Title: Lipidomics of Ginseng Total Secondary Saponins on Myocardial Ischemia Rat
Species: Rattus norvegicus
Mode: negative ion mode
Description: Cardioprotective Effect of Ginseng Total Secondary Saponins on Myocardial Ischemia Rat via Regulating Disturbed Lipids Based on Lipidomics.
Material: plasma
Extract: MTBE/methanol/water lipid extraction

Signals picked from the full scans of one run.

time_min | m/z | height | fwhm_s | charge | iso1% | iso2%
15.70 | 939.645 | 4.9e3 | 24 | 1 | 47 | -
15.82 | 878.593 | 2.1e3 | 16 | - | - | -
15.84 | 893.718 | 1.8e3 | 10 | - | - | -
15.84 | 418.293 | 1.1e3 | 14 | - | - | -
15.86 | 891.723 | 6.5e3 | 11 | - | - | -
15.88 | 918.743 | 4.5e3 | 10 | 1 | 64 | -
15.88 | 725.510 | 2.8e3 | 19 | - | - | -
15.90 | 901.752 | 6.7e3 | 8 | 1 | 64 | -
15.90 | 790.582 | 2.0e3 | 16 | - | - | -
15.90 | 927.768 | 2.0e3 | 4 | - | - | -
15.90 | 610.419 | 1.9e3 | 17 | - | - | -
15.93 | 944.759 | 2.6e3 | 5 | - | - | -
15.93 | 917.738 | 2.2e3 | 8 | - | - | -
15.93 | 678.501 | 1.7e3 | 13 | - | - | -
15.95 | 850.562 | 2.3e3 | 12 | - | - | -
15.95 | 870.550 | 1.4e3 | 10 | - | - | -
15.97 | 844.564 | 2.2e3 | 9 | - | - | -
15.99 | 820.565 | 1.7e3 | 14 | - | - | -
15.99 | 964.837 | 1.3e3 | 5 | - | - | -
16.01 | 971.822 | 1.8e3 | 5 | - | - | -
16.04 | 942.809 | 2.3e3 | 7 | - | - | -
16.06 | 894.549 | 1.2e3 | 9 | - | - | -
16.17 | 941.639 | 1.8e3 | 22 | - | - | -
16.21 | 742.500 | 1.7e3 | 13 | - | - | -
16.23 | 1121.925 | 5.4e3 | 17 | 1 | 73 | 37
16.23 | 954.852 | 3.1e3 | 8 | 1 | 71 | -
16.24 | 804.578 | 1.9e3 | 8 | - | - | -
16.24 | 713.440 | 9.7e2 | 10 | - | - | -
16.26 | 716.475 | 7.1e3 | 24 | 1 | 22 | -
16.26 | 600.391 | 6.9e3 | 23 | - | - | -
16.26 | 1095.910 | 5.8e3 | 10 | 1 | 64 | -
16.28 | 968.824 | 7.1e3 | 9 | 1 | 68 | -
16.28 | 995.843 | 3.6e3 | 7 | - | - | -
16.28 | 713.456 | 1.4e3 | 23 | - | - | -
16.30 | 627.410 | 3.3e3 | 14 | - | - | -
16.30 | 1004.868 | 3.1e3 | 8 | - | - | -
16.32 | 928.837 | 1.2e3 | 5 | - | - | -
16.33 | 942.808 | 3.1e3 | 5 | - | - | -
16.37 | 956.823 | 2.9e3 | 7 | - | - | -
16.46 | 860.695 | 2.1e3 | 13 | - | - | -
16.46 | 836.567 | 1.1e3 | 10 | - | - | -
16.52 | 894.548 | 1.4e3 | 21 | - | - | -
16.59 | 601.394 | 3.1e3 | 48 | - | - | -
16.59 | 791.491 | 1.7e3 | 23 | - | - | -
16.59 | 954.851 | 1.1e3 | 7 | - | - | -
16.66 | 956.823 | 2.7e3 | 10 | 1 | 76 | -
16.66 | 610.420 | 1.9e3 | 12 | - | - | -
16.70 | 997.859 | 4.3e3 | 8 | 1 | 80 | -
16.74 | 922.583 | 1.3e3 | 9 | - | - | -
16.77 | 830.564 | 2.0e3 | 26 | - | - | -
16.77 | 966.662 | 1.5e3 | 10 | - | - | -
16.79 | 791.491 | 1.7e3 | 20 | - | - | -
16.81 | 713.454 | 1.7e3 | 10 | - | - | -
16.83 | 884.518 | 1.4e3 | 16 | - | - | -
16.83 | 804.578 | 1.3e3 | 10 | - | - | -
16.94 | 956.868 | 7.1e3 | 11 | 1 | 71 | -
16.94 | 1114.917 | 1.8e3 | 11 | - | - | -
16.95 | 972.835 | 2.2e3 | 10 | - | - | -
16.97 | 994.884 | 4.3e3 | 10 | - | - | -
16.99 | 997.858 | 5.0e3 | 10 | 1 | 67 | -
16.99 | 1098.930 | 4.2e3 | 9 | - | - | -
16.99 | 602.388 | 2.8e3 | 25 | - | - | -
17.01 | 855.597 | 3.2e3 | 31 | - | - | -
17.01 | 947.842 | 2.2e3 | 7 | - | - | -
17.03 | 995.888 | 2.7e3 | 9 | - | - | -
17.05 | 1097.926 | 5.6e3 | 10 | - | - | -
17.06 | 894.551 | 2.1e3 | 9 | - | - | -
17.08 | 713.457 | 1.5e3 | 19 | - | - | -
17.08 | 878.594 | 1.3e3 | 9 | - | - | -
17.10 | 982.845 | 9.5e2 | 9 | - | - | -
17.14 | 790.584 | 1.6e3 | 8 | - | - | -
17.15 | 803.565 | 2.0e3 | 25 | - | - | -
17.25 | 966.665 | 1.4e3 | 26 | - | - | -
17.28 | 717.478 | 1.9e3 | 14 | - | - | -
17.30 | 994.884 | 4.4e3 | 10 | 1 | 85 | -
17.37 | 836.567 | 1.3e3 | 12 | - | - | -
17.39 | 1111.941 | 3.1e3 | 8 | 1 | 93 | -
17.41 | 885.552 | 2.0e3 | 8 | - | - | -
17.43 | 826.535 | 1.3e3 | 15 | - | - | -
17.48 | 713.458 | 2.1e3 | 30 | - | - | -
17.48 | 610.420 | 1.5e3 | 11 | - | - | -
17.57 | 859.693 | 1.7e3 | 46 | - | - | -
17.59 | 736.481 | 1.7e3 | 21 | - | - | -
17.65 | 932.868 | 6.1e3 | 10 | 1 | 78 | -
17.65 | 894.547 | 1.8e3 | 12 | - | - | -
17.65 | 713.441 | 1.2e3 | 19 | - | - | -
17.67 | 958.883 | 2.5e3 | 10 | 1 | 57 | -
17.70 | 885.552 | 1.9e3 | 15 | - | - | -
17.72 | 831.597 | 1.4e3 | 7 | - | - | -
17.74 | 803.565 | 2.0e3 | 21 | - | - | -
17.74 | 830.563 | 1.9e3 | 38 | - | - | -
17.76 | 1125.957 | 7.2e3 | 9 | 1 | 80 | -
17.83 | 713.442 | 7.1e2 | 11 | - | - | -
17.87 | 610.420 | 1.7e3 | 4 | - | - | -
17.87 | 713.457 | 1.5e3 | 12 | - | - | -
17.87 | 678.501 | 1.3e3 | 13 | - | - | -
17.87 | 713.508 | 7.7e2 | 17 | - | - | -
17.97 | 418.294 | 1.1e3 | 5 | - | - | -
17.99 | 826.535 | 1.1e3 | 11 | - | - | -
18.01 | 855.584 | 2.2e3 | 35 | - | - | -
18.03 | 836.568 | 9.8e2 | 10 | - | - | -
18.05 | 855.598 | 2.7e3 | 78 | - | - | -
18.05 | 713.459 | 1.5e3 | 7 | - | - | -
18.18 | 941.640 | 2.1e3 | 43 | - | - | -
18.18 | 792.532 | 1.0e3 | 8 | - | - | -
18.19 | 413.279 | 1.7e3 | 23 | - | - | -
18.25 | 740.475 | 1.1e3 | 7 | - | - | -
18.27 | 894.546 | 1.7e3 | 8 | - | - | -
18.27 | 790.582 | 1.5e3 | 9 | - | - | -
18.28 | 940.648 | 4.1e3 | 33 | - | - | -
18.34 | 628.413 | 9.5e2 | 7 | - | - | -
18.36 | 850.560 | 1.1e3 | 16 | - | - | -
18.41 | 960.899 | 1.8e3 | 8 | - | - | -
18.41 | 610.419 | 1.7e3 | 12 | - | - | -
18.47 | 826.534 | 1.2e3 | 12 | - | - | -
18.52 | 713.457 | 1.8e3 | 16 | - | - | -
18.56 | 602.388 | 2.3e3 | 27 | - | - | -
18.58 | 828.571 | 3.1e3 | 144 | - | - | -
18.61 | 413.279 | 1.8e3 | 17 | - | - | -
18.61 | 878.592 | 1.3e3 | 8 | - | - | -
18.63 | 717.478 | 1.9e3 | 11 | - | - | -
18.69 | 855.583 | 2.6e3 | 5 | - | - | -
18.74 | 885.551 | 1.4e3 | 12 | - | - | -
18.76 | 831.596 | 1.6e3 | 57 | - | - | -
18.78 | 859.693 | 1.2e3 | 4 | - | - | -
18.87 | 736.481 | 1.8e3 | 23 | - | - | -
18.90 | 713.456 | 1.4e3 | 13 | - | - | -
18.92 | 713.438 | 9.3e2 | 30 | - | - | -
18.94 | 857.677 | 2.1e3 | 34 | - | - | -
18.96 | 830.563 | 1.6e3 | 31 | - | - | -
18.98 | 884.520 | 1.2e3 | 4 | - | - | -
19.00 | 742.500 | 3.4e3 | 14 | - | - | -
19.03 | 791.491 | 2.4e3 | 10 | - | - | -
19.09 | 836.566 | 1.3e3 | 11 | - | - | -
19.10 | 805.411 | 2.2e3 | 30 | - | - | -
19.14 | 966.665 | 1.8e3 | 14 | - | - | -
19.27 | 894.548 | 1.2e3 | 8 | - | - | -
19.30 | 713.456 | 2.0e3 | 21 | - | - | -
19.30 | 610.419 | 1.3e3 | 8 | - | - | -
19.34 | 678.502 | 1.9e3 | 19 | - | - | -
19.40 | 713.442 | 7.5e2 | 16 | - | - | -
19.43 | 713.458 | 2.3e3 | 21 | - | - | -
19.45 | 601.394 | 2.4e3 | 39 | - | - | -
19.51 | 830.563 | 1.5e3 | 15 | - | - | -
19.58 | 678.502 | 1.6e3 | 11 | - | - | -
19.60 | 826.536 | 1.1e3 | 15 | - | - | -
19.63 | 413.279 | 1.5e3 | 19 | - | - | -
19.65 | 627.410 | 3.9e3 | 95 | - | - | -
19.69 | 791.491 | 1.4e3 | 4 | - | - | -
19.72 | 857.678 | 2.6e3 | 8 | - | - | -
19.80 | 742.500 | 3.6e3 | 42 | - | - | -
19.80 | 418.294 | 1.3e3 | 20 | - | - | -
19.82 | 966.663 | 1.7e3 | 13 | - | - | -
19.83 | 941.640 | 2.2e3 | 43 | - | - | -
19.89 | 790.582 | 1.9e3 | 9 | - | - | -
19.94 | 791.491 | 1.6e3 | 11 | - | - | -
19.96 | 857.677 | 1.3e3 | 4 | - | - | -
19.96 | 951.679 | 1.3e3 | 8 | - | - | -
20.03 | 805.410 | 2.1e3 | 23 | - | - | -
20.09 | 855.583 | 2.1e3 | 32 | - | - | -
20.09 | 885.551 | 1.9e3 | 72 | - | - | -
20.09 | 826.532 | 1.0e3 | 16 | - | - | -
20.12 | 678.502 | 2.2e3 | 10 | - | - | -
20.14 | 413.279 | 1.4e3 | 37 | - | - | -
20.31 | 830.563 | 1.8e3 | 27 | - | - | -
20.36 | 418.294 | 1.1e3 | 10 | - | - | -
20.40 | 713.457 | 1.5e3 | 25 | - | - | -
20.40 | 791.491 | 1.4e3 | 7 | - | - | -
20.42 | 740.476 | 1.3e3 | 13 | - | - | -
20.58 | 803.565 | 1.8e3 | 17 | - | - | -
20.65 | 941.640 | 2.2e3 | 15 | - | - | -
20.71 | 736.480 | 1.1e3 | 12 | - | - | -
20.80 | 830.563 | 1.7e3 | 10 | - | - | -
20.84 | 857.677 | 2.0e3 | 24 | - | - | -
20.84 | 717.478 | 1.9e3 | 27 | - | - | -
21.05 | 791.491 | 2.1e3 | 16 | - | - | -
21.05 | 836.568 | 1.2e3 | 31 | - | - | -
21.07 | 717.478 | 1.7e3 | 10 | - | - | -
21.07 | 714.459 | 1.1e3 | 12 | - | - | -
21.11 | 736.481 | 1.8e3 | 9 | - | - | -
21.11 | 678.501 | 1.7e3 | 4 | - | - | -
21.13 | 713.457 | 1.7e3 | 35 | - | - | -
21.16 | 790.583 | 1.7e3 | 21 | - | - | -
21.16 | 418.294 | 1.4e3 | 13 | - | - | -
21.20 | 941.640 | 1.9e3 | 10 | - | - | -
21.22 | 803.565 | 1.7e3 | 25 | - | - | -
21.24 | 940.648 | 4.1e3 | 45 | - | - | -
21.31 | 830.563 | 2.0e3 | 15 | - | - | -
21.31 | 736.480 | 1.3e3 | 11 | - | - | -
21.33 | 678.503 | 2.0e3 | 7 | - | - | -
21.40 | 884.519 | 1.2e3 | 8 | - | - | -
21.55 | 413.279 | 1.7e3 | 33 | - | - | -
21.55 | 836.567 | 1.3e3 | 15 | - | - | -
21.56 | 713.457 | 1.5e3 | 16 | - | - | -
21.66 | 885.552 | 1.8e3 | 27 | - | - | -
21.69 | 678.502 | 1.6e3 | 4 | - | - | -
21.71 | 602.388 | 2.2e3 | 20 | - | - | -
21.71 | 857.677 | 1.7e3 | 13 | - | - | -
21.75 | 803.565 | 2.2e3 | 12 | - | - | -
21.76 | 859.693 | 1.4e3 | 28 | - | - | -
21.82 | 791.491 | 1.5e3 | 9 | - | - | -
21.82 | 836.568 | 1.4e3 | 7 | - | - | -
21.82 | 713.454 | 1.3e3 | 17 | - | - | -
21.86 | 717.478 | 1.5e3 | 17 | - | - | -
21.87 | 610.419 | 1.5e3 | 15 | - | - | -
21.87 | 713.502 | 9.8e2 | 10 | - | - | -
21.89 | 713.439 | 1.0e3 | 12 | - | - | -
21.95 | 678.502 | 1.6e3 | 37 | - | - | -
22.00 | 791.490 | 2.1e3 | 10 | - | - | -
22.02 | 826.536 | 1.3e3 | 14 | - | - | -
22.04 | 713.455 | 1.3e3 | 21 | - | - | -
22.11 | 966.664 | 2.3e3 | 25 | - | - | -
22.20 | 894.548 | 1.6e3 | 21 | - | - | -
22.24 | 601.394 | 2.0e3 | 54 | - | - | -
22.26 | 602.388 | 2.5e3 | 17 | - | - | -
22.29 | 855.583 | 2.3e3 | 15 | - | - | -
22.35 | 413.279 | 1.4e3 | 77 | - | - | -
22.37 | 836.568 | 1.6e3 | 32 | - | - | -
22.38 | 713.441 | 1.3e3 | 11 | - | - | -
22.42 | 790.583 | 1.9e3 | 28 | - | - | -
22.42 | 905.579 | 1.4e3 | 21 | - | - | -
22.44 | 418.294 | 1.7e3 | 20 | - | - | -
22.51 | 610.420 | 2.1e3 | 47 | - | - | -
22.51 | 830.563 | 1.4e3 | 10 | - | - | -
22.60 | 855.585 | 2.0e3 | 16 | - | - | -
22.60 | 885.552 | 1.8e3 | 27 | - | - | -
22.60 | 857.677 | 1.8e3 | 19 | - | - | -
22.73 | 803.564 | 1.4e3 | 22 | - | - | -
22.80 | 713.455 | 1.9e3 | 22 | - | - | -
22.82 | 830.563 | 1.8e3 | 38 | - | - | -
22.88 | 836.567 | 1.5e3 | 27 | - | - | -
22.99 | 713.457 | 1.2e3 | 23 | - | - | -
23.10 | 966.664 | 1.4e3 | 24 | - | - | -
23.11 | 826.532 | 1.1e3 | 8 | - | - | -
23.15 | 602.388 | 2.8e3 | 32 | - | - | -
23.17 | 678.502 | 1.9e3 | 27 | - | - | -
23.19 | 601.394 | 2.3e3 | 11 | - | - | -
23.19 | 857.677 | 1.6e3 | 10 | - | - | -
23.26 | 713.438 | 8.8e2 | 11 | - | - | -
23.30 | 941.639 | 1.9e3 | 24 | - | - | -
23.30 | 790.583 | 1.6e3 | 16 | - | - | -
23.30 | 418.294 | 1.2e3 | 21 | - | - | -
23.33 | 831.597 | 1.9e3 | 11 | - | - | -
23.37 | 717.479 | 1.2e3 | 9 | - | - | -
23.39 | 855.583 | 2.0e3 | 20 | - | - | -
23.59 | 678.501 | 1.7e3 | 11 | - | - | -
23.70 | 855.584 | 1.7e3 | 17 | - | - | -
23.71 | 803.566 | 1.6e3 | 4 | - | - | -
23.81 | 713.457 | 1.5e3 | 15 | - | - | -
